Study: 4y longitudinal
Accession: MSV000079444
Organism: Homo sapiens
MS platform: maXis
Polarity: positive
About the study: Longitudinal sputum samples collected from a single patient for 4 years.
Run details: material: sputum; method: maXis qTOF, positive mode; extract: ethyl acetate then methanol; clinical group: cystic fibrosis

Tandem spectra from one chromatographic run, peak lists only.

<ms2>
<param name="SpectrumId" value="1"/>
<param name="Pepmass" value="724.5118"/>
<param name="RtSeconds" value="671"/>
<x>361.2737 362.2778 364.2608 279.2710 203.1796 542.4940 269.2285 133.1008 173.1377 145.1018 583.5110 666.4792 187.1515 667.4816 146.9823 121.1032 129.0541 365.2585</x>
<h>100 33 22 18 17 15 13 13 11 10 10 10 9 9 9 8 8 7</h>
</ms2>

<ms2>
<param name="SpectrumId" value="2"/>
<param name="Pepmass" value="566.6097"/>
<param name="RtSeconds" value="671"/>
<x>282.3154 510.5616 254.2809 283.3193 268.3022 240.2724 520.5804 190.9497 432.3540 242.2822 339.2556 213.2430 402.1378 151.1120 284.2952 457.2560 564.6025 226.2575</x>
<h>100 42 31 23 18 17 14 13 12 10 10 10 10 10 10 10 10 9</h>
</ms2>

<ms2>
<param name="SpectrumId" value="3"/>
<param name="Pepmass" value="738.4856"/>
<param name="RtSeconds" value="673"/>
<x>164.0077 601.5110 120.9686 184.0730 597.4982 564.3944 558.4725 695.4468 197.1062 575.5038 231.0710 735.4844 508.5870 444.8667 274.1093 598.4850 165.1032 221.1544</x>
<h>100 43 40 31 31 23 22 21 21 21 20 20 20 19 19 19 18 18</h>
</ms2>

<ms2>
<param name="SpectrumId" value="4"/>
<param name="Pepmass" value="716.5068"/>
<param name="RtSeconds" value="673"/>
<x>575.4999 184.0743 146.9833 576.5049 113.1341 137.1321 337.2771 166.1008 442.9648 648.4836 255.1741 336.1205 151.1452 178.0130 656.6000 577.5105 216.9243 226.9458</x>
<h>100 41 25 16 16 14 14 14 14 14 13 13 12 12 12 12 12 12</h>
</ms2>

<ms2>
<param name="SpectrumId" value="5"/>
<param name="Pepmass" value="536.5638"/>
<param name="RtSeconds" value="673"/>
<x>264.2688 282.2788 252.2678 265.2720 282.3138 254.2827 253.2753 266.2748 256.2617</x>
<h>100 23 18 12 10 5 4 3 3</h>
</ms2>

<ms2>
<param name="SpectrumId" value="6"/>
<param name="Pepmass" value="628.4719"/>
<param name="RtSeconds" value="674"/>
<x>560.5005 561.5078 562.5090 113.1131 583.5153 562.0691 198.8663 132.1035 287.0278 545.8217 520.1771 283.3343 371.0915 307.8775 625.6563 625.5469 583.4817 585.4717</x>
<h>100 59 17 15 14 13 12 12 12 12 12 11 11 11 11 10 10 10</h>
</ms2>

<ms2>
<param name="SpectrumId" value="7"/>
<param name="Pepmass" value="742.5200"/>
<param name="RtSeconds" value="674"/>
<x>703.4638 164.0093 601.5177 605.4833 145.9962 463.2251 560.5002 120.9668 583.5099 623.5132 214.1239 339.2927 124.0887 701.4274 696.4690 739.5625 392.7955 258.8211</x>
<h>100 75 70 55 44 35 32 28 26 25 22 22 21 20 20 19 19 19</h>
</ms2>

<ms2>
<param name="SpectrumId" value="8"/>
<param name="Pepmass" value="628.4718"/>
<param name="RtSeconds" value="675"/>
<x>560.5029 561.5061 561.3720 562.5109 125.0941 267.2861 175.0389 560.6326 285.0272 375.1629 95.0812 529.7579 148.0450 264.1423 556.9478 546.4307 313.2773 470.3772</x>
<h>100 46 11 11 10 10 10 9 9 9 8 8 8 8 8 8 8 8</h>
</ms2>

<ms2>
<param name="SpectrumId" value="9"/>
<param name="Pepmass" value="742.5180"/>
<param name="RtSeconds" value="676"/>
<x>164.0094 184.0724 703.4648 601.5193 602.5200 605.4852 386.2409 560.5056 557.4625 120.9642 321.2812 739.5090 287.3177 603.5367 337.2730 167.1127 182.0176 186.0745</x>
<h>100 49 41 36 31 26 22 17 17 15 14 13 12 12 12 12 12 11</h>
</ms2>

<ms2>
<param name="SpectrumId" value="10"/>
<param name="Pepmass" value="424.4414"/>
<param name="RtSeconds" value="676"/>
<x>172.1663 256.2625 228.2310 213.2025 252.2697 362.3152 101.0704 200.1998 242.2534 127.1482 232.8974 299.3032 180.1792 173.1812 143.1435 174.9940 377.2256 270.1050</x>
<h>100 53 46 43 39 36 35 35 33 31 30 30 29 28 25 25 25 24</h>
</ms2>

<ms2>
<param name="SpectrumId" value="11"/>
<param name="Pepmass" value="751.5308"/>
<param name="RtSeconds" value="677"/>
<x>361.2748 385.2790 184.0715 362.2771 390.2712 216.9208 337.2733 387.2896 121.0998 107.0862 164.0092 747.5034 145.1004 119.0854 213.1125 120.9649 609.5129 705.4612</x>
<h>100 48 38 29 25 23 23 22 18 17 16 16 16 16 16 16 16 15</h>
</ms2>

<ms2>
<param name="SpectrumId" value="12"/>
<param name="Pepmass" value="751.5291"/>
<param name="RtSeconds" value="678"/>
<x>361.2733 362.2732 390.2747 216.9217 387.2868 385.2766 388.2902 157.0964 121.1029 692.4979 391.2777 161.1347 107.0855 184.0729 287.2443 149.1338 305.2855 747.8546</x>
<h>100 44 41 35 34 32 30 28 25 24 20 20 20 20 18 17 17 17</h>
</ms2>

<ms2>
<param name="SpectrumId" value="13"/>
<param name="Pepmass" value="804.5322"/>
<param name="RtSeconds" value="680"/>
<x>184.0727 745.4708 621.4792 746.4751 622.4792 264.8533 599.5015 124.0863 264.9601 200.9239 680.5211 131.0906 503.4975 140.1170 267.0680 482.2532 206.8947 621.3563</x>
<h>100 19 16 15 12 11 10 10 10 9 9 9 9 9 9 9 8 8</h>
</ms2>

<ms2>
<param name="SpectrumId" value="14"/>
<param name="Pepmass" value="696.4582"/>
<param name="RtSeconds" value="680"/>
<x>560.4984 561.4978 601.5333 204.0929 165.1136 562.5009 160.0818 444.2844 301.0530 368.3843 218.9160 223.0748 162.1024 452.4055 437.4918 582.4827 680.5579 181.1038</x>
<h>100 76 20 17 16 16 15 15 14 13 13 13 13 12 12 12 11 11</h>
</ms2>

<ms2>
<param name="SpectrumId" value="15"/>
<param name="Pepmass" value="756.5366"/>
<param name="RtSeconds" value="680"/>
<x>184.0736 216.9216 560.4994 185.0787 561.4999 361.2733 362.2794 560.5403 110.1009 269.2257 218.9225 135.0794 217.0490 364.2834 496.3429 305.1654 218.0989 560.3117</x>
<h>100 13 11 10 10 8 7 6 6 6 5 5 5 5 5 5 5 5</h>
</ms2>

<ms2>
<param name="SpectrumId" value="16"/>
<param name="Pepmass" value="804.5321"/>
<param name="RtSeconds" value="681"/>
<x>184.0740 804.5428 265.1439 746.4805 621.4874 146.9822 560.5158 599.5052 745.4776 561.4966 208.8958 263.1655 265.1794 293.1060 760.0166 206.8919 264.0547 144.1157</x>
<h>100 27 23 19 17 13 12 12 12 12 10 10 10 9 9 8 8 8</h>
</ms2>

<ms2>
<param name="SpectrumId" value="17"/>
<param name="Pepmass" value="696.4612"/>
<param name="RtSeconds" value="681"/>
<x>560.5015 561.5056 563.4981 461.4372 559.9590 562.5068 137.1114 147.0522 255.2381 355.0701 111.0821 188.1195 344.1405 176.1216 304.2563 313.1996 119.0878 130.0954</x>
<h>100 51 20 19 18 18 16 15 15 15 14 13 13 13 13 12 11 11</h>
</ms2>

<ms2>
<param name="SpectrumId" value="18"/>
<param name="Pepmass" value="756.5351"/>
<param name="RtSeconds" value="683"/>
<x>184.0731 560.4989 216.9222 362.2771 216.0893 213.1677 361.2704 387.2961 301.2602 695.4105 173.0948 133.1017 389.2962 591.4958 206.1490 361.7931 221.1458 233.1372</x>
<h>100 14 11 9 8 8 7 7 7 6 6 6 6 6 6 6 6 6</h>
</ms2>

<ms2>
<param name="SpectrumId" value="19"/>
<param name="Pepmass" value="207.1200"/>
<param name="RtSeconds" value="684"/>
<x>150.0651 148.0839 107.0603 106.0652 133.1039 166.1243 149.0704 149.0903 150.1113 140.0605 134.0714 193.1265 136.1120 132.0645 124.0877 149.1232 179.1105 148.1173</x>
<h>100 34 31 27 20 19 19 17 17 16 16 15 15 14 14 13 13 13</h>
</ms2>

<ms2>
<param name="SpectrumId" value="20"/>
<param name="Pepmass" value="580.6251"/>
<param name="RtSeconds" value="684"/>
<x>282.3147 254.2842 492.5490 256.2904 255.2888 283.3194 283.2738 268.3069 464.5252 493.5517 352.3924 264.2622 124.0895 102.1285 394.4354 188.0048 257.2941 142.9413</x>
<h>100 93 33 24 19 18 16 15 14 11 11 10 9 9 8 8 8 8</h>
</ms2>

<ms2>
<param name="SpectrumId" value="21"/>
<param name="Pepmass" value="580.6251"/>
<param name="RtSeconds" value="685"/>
<x>254.2850 282.3160 492.5491 283.3163 493.5505 255.2822 242.2844 317.1814 296.3371 189.0560 196.8693 337.2812 510.5619 287.2096 143.0864 268.3043 284.3257 482.5220</x>
<h>100 99 55 37 21 21 14 14 13 13 12 12 12 12 11 11 11 11</h>
</ms2>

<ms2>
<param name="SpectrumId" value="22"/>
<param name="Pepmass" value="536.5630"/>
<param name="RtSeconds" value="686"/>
<x>264.2688 254.2825 282.3158 284.2915 282.2766 492.5464 493.5537 265.2739 252.2694 482.5299 268.3110 270.3194 268.2913 283.3195 282.1407 534.4909 284.1213 534.6014</x>
<h>100 78 51 36 28 28 18 16 14 13 12 12 12 12 10 10 10 10</h>
</ms2>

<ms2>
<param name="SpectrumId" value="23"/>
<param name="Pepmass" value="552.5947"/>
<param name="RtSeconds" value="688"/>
<x>282.3143 254.2833 550.6235 226.2508 283.3177 464.5153 268.3026 255.2870 317.2238 520.5809 494.5611 552.6004 270.3240 269.3050 223.0750 240.2754 465.5213 284.3042</x>
<h>100 46 35 34 26 25 19 16 12 12 12 11 11 11 10 10 10 10</h>
</ms2>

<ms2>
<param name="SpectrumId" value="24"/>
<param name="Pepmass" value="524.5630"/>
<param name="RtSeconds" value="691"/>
<x>282.3152 254.2848 522.5944 268.2982 521.5860 266.2785 226.2517 493.5528 492.5428 464.5213 267.2885 242.2805 256.2698 506.5391 292.9905 221.0336 283.3154 424.4492</x>
<h>100 66 39 35 30 30 26 26 25 23 22 22 22 22 18 17 17 17</h>
</ms2>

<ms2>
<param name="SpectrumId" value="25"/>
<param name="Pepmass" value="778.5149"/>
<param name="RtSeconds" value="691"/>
<x>184.0737 387.2891 146.9806 720.4658 389.3011 386.2888 720.4326 407.3427 636.5505 189.1683 430.3890 305.2839 164.0129 595.4655 121.1049 184.0997 197.1820 199.1469</x>
<h>100 68 32 28 24 21 17 16 16 15 15 15 14 14 13 13 13 13</h>
</ms2>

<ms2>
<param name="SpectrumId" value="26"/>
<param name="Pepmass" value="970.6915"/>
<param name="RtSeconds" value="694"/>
<x>628.6030 264.2677 629.6108 265.2716 669.5640 626.9344 610.5887 630.6094 712.4277 415.0874 262.2571 611.5945 952.7000 222.8609 597.9541 264.1547 201.1494 791.6564</x>
<h>100 38 19 13 11 10 10 9 9 9 8 8 8 8 8 7 7 7</h>
</ms2>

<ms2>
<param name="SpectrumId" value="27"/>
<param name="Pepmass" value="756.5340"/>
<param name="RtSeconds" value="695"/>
<x>184.0732 361.2727 104.1073 487.4065 313.2275 322.2761 235.1880 491.4445 131.1590 366.2620 613.5182 170.2008 229.1862 687.5941 222.8730 315.2297 454.8365 753.7244</x>
<h>100 18 12 9 8 8 7 7 7 7 7 7 7 7 7 7 6 6</h>
</ms2>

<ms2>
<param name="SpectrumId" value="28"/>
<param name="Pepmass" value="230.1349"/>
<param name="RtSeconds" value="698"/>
<x>148.0874 172.0850 108.0627 121.0750 190.1020 107.0597 95.0909 215.0970 148.1442 120.0821 189.1102 131.0619 149.0720 124.0848 136.9626 161.0942 174.1037 133.0789</x>
<h>100 26 23 19 18 17 16 16 16 15 15 14 14 14 14 13 13 13</h>
</ms2>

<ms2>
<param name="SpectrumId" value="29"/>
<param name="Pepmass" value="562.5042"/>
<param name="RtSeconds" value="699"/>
<x>560.4950 282.3179 510.5538 559.4640 249.0440 560.6140 469.3257 375.3247 277.1767 254.2815 208.8961 431.0991 268.2985 507.2933 526.0850 556.6898 359.2187 559.1179</x>
<h>100 94 90 72 53 51 45 44 41 41 40 38 38 38 38 37 35 35</h>
</ms2>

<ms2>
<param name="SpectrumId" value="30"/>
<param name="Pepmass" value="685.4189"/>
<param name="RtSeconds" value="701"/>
<x>561.0889 494.5834 177.1178 570.4244 599.5310 683.1371 481.2846 562.5065 123.0630 545.8076 673.7747 332.8519 409.7618 432.3586 683.6527 341.2805 410.3698 413.2952</x>
<h>100 99 91 86 85 84 83 83 78 78 74 73 73 72 72 70 70 70</h>
</ms2>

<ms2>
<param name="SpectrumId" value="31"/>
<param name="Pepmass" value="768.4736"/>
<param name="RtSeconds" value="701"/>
<x>164.0083 729.4814 184.0731 145.9994 120.9681 101.0698 631.5046 489.2342 627.5251 146.9795 291.1588 165.0038 186.1367 220.1269 359.0188 765.5356 109.0754 110.0710</x>
<h>100 77 70 44 36 33 31 26 25 24 22 21 21 20 20 20 19 19</h>
</ms2>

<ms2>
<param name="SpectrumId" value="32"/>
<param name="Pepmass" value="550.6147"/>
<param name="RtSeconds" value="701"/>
<x>313.1794 282.3149 254.2843 226.2531 464.5186 520.5804 268.3059 255.2873 263.1949 535.5577 110.0748 314.1835 278.3163 111.1151 480.2558 511.4122 266.2531 471.2483</x>
<h>100 72 46 33 23 19 17 16 14 14 12 11 10 10 10 10 9 9</h>
</ms2>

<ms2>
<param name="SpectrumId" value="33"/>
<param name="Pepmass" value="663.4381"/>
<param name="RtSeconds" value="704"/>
<x>495.2626 551.3277 607.3877 552.3281 608.3930 663.4473 496.2629 184.0698 439.2049 497.2700 609.4002 553.3375 606.2727 551.4053 552.4326 125.0983 216.9275 550.3409</x>
<h>100 81 63 35 21 18 15 10 9 9 8 6 6 6 6 5 5 5</h>
</ms2>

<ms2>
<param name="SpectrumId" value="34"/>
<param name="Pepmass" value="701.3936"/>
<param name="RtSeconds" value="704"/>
<x>184.0727 562.5010 311.2554 563.5055 162.9998 185.0705 223.2084 640.4836 251.0053 508.5851 218.1312 685.5980 655.4750 574.4962 191.0267 148.9800 157.1063 587.6718</x>
<h>100 10 7 7 7 6 5 5 4 4 4 4 4 4 4 4 4 3</h>
</ms2>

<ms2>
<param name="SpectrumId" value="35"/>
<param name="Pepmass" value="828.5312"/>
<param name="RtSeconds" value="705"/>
<x>166.0979 165.1135 124.0864 163.0975 167.0990 148.0875 164.1185 168.1143 162.1074 167.1224 125.0805 184.0711 166.1683</x>
<h>100 72 17 11 8 8 7 5 5 5 4 4 3</h>
</ms2>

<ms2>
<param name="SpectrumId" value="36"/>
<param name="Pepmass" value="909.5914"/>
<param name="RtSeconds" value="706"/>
<x>247.1670 124.0871 248.1697 245.0996 249.1354 249.1733</x>
<h>100 35 17 14 4 3</h>
</ms2>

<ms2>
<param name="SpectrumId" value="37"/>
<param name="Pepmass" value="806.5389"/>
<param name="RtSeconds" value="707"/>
<x>184.0738 144.1144 143.0827 142.0986 144.0750 140.0802 141.1035 686.4496 804.5480 185.0752 685.4396 145.0757 101.0706 148.0853 145.1171 183.8354 147.0568 141.1428</x>
<h>100 88 68 44 41 26 26 21 19 17 16 13 12 11 10 10 10 10</h>
</ms2>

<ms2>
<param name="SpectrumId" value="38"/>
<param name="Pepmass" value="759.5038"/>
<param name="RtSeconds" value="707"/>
<x>101.0708 97.0763 184.0742 98.0723 663.4492 608.3897 99.0924 551.3267 94.0647 664.4558 607.3917 95.0663 552.3387</x>
<h>100 24 13 9 6 6 5 5 4 4 4 3 3</h>
</ms2>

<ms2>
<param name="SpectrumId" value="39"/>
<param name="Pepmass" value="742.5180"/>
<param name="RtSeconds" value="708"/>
<x>164.0078 685.4403 601.5208 703.4676 605.4865 602.5195 184.0743 686.4456 601.5927 478.3107 663.4514 463.2202 153.1272 368.3927 203.1910 437.0852 145.9996 415.0843</x>
<h>100 98 78 77 62 58 53 40 28 24 23 23 22 21 21 21 20 20</h>
</ms2>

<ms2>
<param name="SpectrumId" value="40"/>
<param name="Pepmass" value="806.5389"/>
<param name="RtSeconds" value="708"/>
<x>184.0736 144.1127 143.0820 144.0772 142.1250 685.4366 140.1174 140.0803 101.0706 142.0961 350.3284 745.4729 147.0912 386.2856 148.0853 143.1178 804.2878 473.8423</x>
<h>100 78 61 21 19 17 16 14 12 10 10 9 9 9 9 9 9 9</h>
</ms2>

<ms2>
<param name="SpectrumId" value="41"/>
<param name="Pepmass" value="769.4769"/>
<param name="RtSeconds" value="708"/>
<x>109.0762 110.0710 108.0815 101.0704 164.0089 111.0925 729.4831 184.0740 627.5365 607.3886 631.5020 182.0231 111.0659 102.0720 120.9655 495.2657 609.5167 701.4065</x>
<h>100 91 38 35 33 27 23 19 14 13 12 12 11 10 10 10 10 10</h>
</ms2>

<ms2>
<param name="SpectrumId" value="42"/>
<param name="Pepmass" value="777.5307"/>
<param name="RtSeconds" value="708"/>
<x>111.0912 115.0865 113.1077 361.2742 110.0712 387.2883 114.1040 113.0686 663.4624 116.0798 120.9657 112.1141 111.0680 184.0719 112.0922 164.0094 305.2797 114.1227</x>
<h>100 88 56 38 36 34 33 31 29 27 26 26 25 23 23 19 17 16</h>
</ms2>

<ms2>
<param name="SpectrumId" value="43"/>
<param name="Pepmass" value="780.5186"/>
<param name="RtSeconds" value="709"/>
<x>184.0744 122.0958 115.0879 116.0824 387.2910 607.3937 116.1453 113.1071 362.2768 361.2733 388.2930 185.0780 663.4521 123.0936 118.0864 184.1029 103.0412 664.4584</x>
<h>100 56 48 26 21 21 19 19 19 18 17 17 17 16 15 14 13 12</h>
</ms2>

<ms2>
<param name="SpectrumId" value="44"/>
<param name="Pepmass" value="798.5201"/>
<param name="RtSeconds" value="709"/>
<x>137.1088 138.1035 136.0880 135.0928 134.0701 136.1124 137.0733 795.5199 663.4480 755.4943 139.0884 133.0766 608.3934 794.5001 132.1028 796.4998 164.0128 685.4413</x>
<h>100 90 49 41 38 29 27 25 24 21 21 21 20 17 17 14 14 14</h>
</ms2>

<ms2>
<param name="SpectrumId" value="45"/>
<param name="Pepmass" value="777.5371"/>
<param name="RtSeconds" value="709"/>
<x>111.0910 115.0865 361.2743 387.2890 112.0891 110.0704 390.2731 113.1044 116.1055 184.0749 113.0669 116.0836 111.0724 389.3116 636.5513 109.0759 108.0828 362.2698</x>
<h>100 97 62 56 55 50 41 33 29 28 28 28 26 24 23 23 21 21</h>
</ms2>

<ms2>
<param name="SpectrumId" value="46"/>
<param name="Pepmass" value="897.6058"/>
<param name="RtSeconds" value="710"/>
<x>235.1809 236.1856 231.1216 230.1460 238.1510 231.1437 233.1420 233.1059 232.1234 234.1247 237.1467 238.1281 148.1106 190.1097 238.0821 769.4998 230.0455</x>
<h>100 20 12 11 8 8 7 6 5 5 4 4 4 4 4 3 3</h>
</ms2>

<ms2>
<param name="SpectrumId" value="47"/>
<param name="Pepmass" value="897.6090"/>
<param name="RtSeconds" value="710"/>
<x>235.1810 236.1839 231.1230 232.1236 230.1407 231.1480 233.1668 235.1023 760.5165 240.1200 234.1488 234.0955 769.5008 233.0926 237.1496 232.0822 234.8895 180.9008</x>
<h>100 19 12 11 9 6 6 5 4 4 4 4 4 4 4 4 4 3</h>
</ms2>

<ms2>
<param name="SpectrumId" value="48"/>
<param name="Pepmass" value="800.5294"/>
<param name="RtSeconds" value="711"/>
<x>138.1027 137.1082 136.0880 139.0964 141.1043 140.0827 135.0904 798.5356 663.4587 140.1186 138.0687 164.0102 137.0756 481.2315 110.1073 134.0714 135.0054 635.5179</x>
<h>100 83 59 59 36 27 26 21 21 20 19 18 17 16 14 14 14 14</h>
</ms2>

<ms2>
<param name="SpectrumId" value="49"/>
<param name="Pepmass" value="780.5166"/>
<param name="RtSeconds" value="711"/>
<x>184.0742 663.4497 387.2863 116.0810 118.0850 115.0875 362.2805 361.2706 122.0962 114.1014 123.0923 664.4616 388.2879 607.3897 118.1238 115.1268 117.0651 105.0713</x>
<h>100 21 21 20 17 16 15 15 14 13 12 11 11 10 10 9 9 8</h>
</ms2>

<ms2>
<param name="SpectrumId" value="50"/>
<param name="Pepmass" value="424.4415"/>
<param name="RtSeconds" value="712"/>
<x>172.1707 283.1768 200.1977 368.1517 213.1938 295.0529 341.2180 408.2256 252.2734 422.2928 136.0842 201.2062 187.1906 321.0528 339.2448 340.1610 363.1975 154.1596</x>
<h>100 32 31 27 26 24 21 20 20 20 19 18 17 16 16 15 15 15</h>
</ms2>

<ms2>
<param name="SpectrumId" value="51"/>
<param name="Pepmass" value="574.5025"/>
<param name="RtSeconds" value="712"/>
<x>355.2779 518.4731 383.3168 527.4912 364.3162 195.1211 124.0914 350.2310 400.2903 571.5425 172.1126 254.8125 155.1016 304.2596 559.2252 486.3738 305.1308 326.9580</x>
<h>100 100 95 89 82 76 74 70 65 64 63 63 60 59 59 58 57 57</h>
</ms2>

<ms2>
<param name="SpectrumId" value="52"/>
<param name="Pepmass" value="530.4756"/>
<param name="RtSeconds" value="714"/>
<x>198.0539 275.2037 148.9874 407.8240 471.4122 250.2532 419.2177 344.2179 443.7776 353.1843 292.2556 108.0761 526.3807 269.2659 255.1745 389.7982 193.0105 304.9225</x>
<h>100 97 94 90 82 74 73 69 69 67 62 58 58 55 53 53 51 50</h>
</ms2>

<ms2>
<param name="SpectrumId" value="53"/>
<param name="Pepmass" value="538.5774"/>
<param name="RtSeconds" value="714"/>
<x>536.6110 282.3151 254.2818 492.5519 284.2910 482.5222 268.3010 302.3001 135.0032 255.2878 464.5121 212.2397 240.2726 148.9801 256.2890 283.3163 264.2669 197.2265</x>
<h>100 65 63 50 31 22 18 18 16 15 14 14 12 12 12 12 11 10</h>
</ms2>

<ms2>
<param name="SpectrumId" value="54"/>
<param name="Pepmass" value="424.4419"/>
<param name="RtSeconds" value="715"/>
<x>172.1697 200.2031 173.1760 418.9002 328.1276 154.1629 95.0849 112.1114 152.1444 214.2257 142.0229 228.2295 321.1526 242.2410 422.3066 149.1330 256.2619 135.0032</x>
<h>100 24 12 8 8 7 7 7 6 6 6 6 6 6 6 6 6 6</h>
</ms2>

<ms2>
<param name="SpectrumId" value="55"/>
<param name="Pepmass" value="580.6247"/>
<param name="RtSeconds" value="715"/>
<x>254.2832 282.3144 492.5495 283.3169 255.2898 522.5942 493.5539 268.3042 510.5659 220.1800 578.4992 242.2802 240.2820 382.1965 482.4761 498.5487 510.7872 314.3372</x>
<h>100 83 33 29 29 18 16 16 13 12 12 11 11 10 10 10 9 9</h>
</ms2>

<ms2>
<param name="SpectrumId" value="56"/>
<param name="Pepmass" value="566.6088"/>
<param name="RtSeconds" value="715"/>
<x>282.3158 510.5609 254.2858 283.3220 520.5802 268.2992 564.6068 240.2671 479.5587 109.0706 309.1870 296.2632 249.1723 213.1212 258.2838 232.9005 354.3997 521.5950</x>
<h>100 40 31 26 23 22 21 16 13 13 12 12 11 11 11 11 10 10</h>
</ms2>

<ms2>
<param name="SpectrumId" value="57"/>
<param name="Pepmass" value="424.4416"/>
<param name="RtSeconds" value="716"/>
<x>172.1705 200.1996 173.1745 307.1556 406.4345 91.0550 414.8853 106.0620 186.1882 348.9857 398.2285 314.1363 324.1348 384.0452 147.1173 224.9706 229.2404 154.1621</x>
<h>100 44 23 18 15 12 12 12 12 12 12 11 11 11 11 11 10 10</h>
</ms2>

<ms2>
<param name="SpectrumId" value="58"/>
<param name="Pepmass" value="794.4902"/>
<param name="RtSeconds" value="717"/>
<x>184.0733 130.1610 164.0121 130.0988 727.5722 136.1095 522.5887 523.5989 651.5258 132.1055 411.7800 349.2229 126.1079 162.9971 728.5786 693.6279 361.2746 387.0546</x>
<h>100 87 72 68 67 61 60 55 51 44 41 38 37 37 37 36 35 35</h>
</ms2>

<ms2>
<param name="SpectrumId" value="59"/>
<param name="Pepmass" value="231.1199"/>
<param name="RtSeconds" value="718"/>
<x>148.0872 189.1143 149.0719 188.0783 149.0922 104.0503 107.0612 131.0704 109.0788 144.0821 133.1011 150.0959 201.1379 145.0766 157.0538 173.0737 172.0869 125.0725</x>
<h>100 28 25 25 24 22 21 20 20 18 17 17 17 16 16 16 16 15</h>
</ms2>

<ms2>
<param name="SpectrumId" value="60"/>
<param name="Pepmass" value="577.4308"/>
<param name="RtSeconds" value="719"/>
<x>282.3150 254.2860 492.5524 522.5916 268.2977 577.4379 574.4808 255.2868 575.4020 468.3991 242.2888 510.5622 272.3035 214.0626 524.5800 173.0764 123.1202 127.1526</x>
<h>100 58 42 31 23 22 20 19 17 16 15 15 14 14 13 13 13 13</h>
</ms2>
